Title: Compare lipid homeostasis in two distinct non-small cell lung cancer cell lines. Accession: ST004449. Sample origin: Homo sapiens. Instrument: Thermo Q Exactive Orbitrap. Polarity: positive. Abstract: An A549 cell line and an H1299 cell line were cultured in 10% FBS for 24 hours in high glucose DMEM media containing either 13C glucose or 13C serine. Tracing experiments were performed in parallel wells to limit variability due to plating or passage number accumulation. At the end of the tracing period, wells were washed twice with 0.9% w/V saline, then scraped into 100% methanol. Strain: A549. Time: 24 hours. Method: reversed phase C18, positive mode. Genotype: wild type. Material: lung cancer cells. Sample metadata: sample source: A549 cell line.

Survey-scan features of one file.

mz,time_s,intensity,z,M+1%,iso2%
328.035,69,1.8e6,-,-,-
577.011,69,1.7e6,-,-,-
754.945,69,1.6e6,-,-,-
668.084,69,1.4e6,-,-,-
836.948,69,1.2e6,-,-,-
495.007,69,1.2e6,-,-,-
659.013,69,1.1e6,-,-,-
637.959,69,1.1e6,-,-,-
604.913,69,9.8e5,-,-,-
719.962,69,9.4e5,-,-,-
804.960,69,9.4e5,-,-,-
562.036,69,9.0e5,-,-,-
273.043,69,8.7e5,-,-,-
630.028,69,8.4e5,-,-,-
545.018,69,8.2e5,-,-,-
390.051,69,8.1e5,-,-,-
552.966,69,7.9e5,-,-,-
574.044,69,7.3e5,-,-,-
627.021,69,6.1e5,-,-,-
460.015,69,6.0e5,-,-,-
422.074,69,5.7e5,-,-,-
202.969,70,2.9e6,-,-,-
464.952,70,2.5e6,-,-,-
254.982,70,2.4e6,-,-,-
582.995,70,2.0e6,-,-,-
504.078,70,1.8e6,-,-,-
418.988,70,1.8e6,-,-,-
284.009,70,1.3e6,-,-,-
522.911,70,1.3e6,-,-,-
214.006,70,1.1e6,-,-,-
542.018,70,1.0e6,-,-,-
382.949,70,9.7e5,-,-,-
1064.986,70,8.7e5,-,-,-
558.950,70,8.6e5,-,-,-
548.027,70,8.5e5,-,-,-
768.919,70,7.1e5,-,-,-
624.020,70,5.1e5,-,-,-
492.041,70,4.6e5,-,-,-
374.036,71,2.4e6,-,-,-
390.994,71,1.2e6,-,-,-
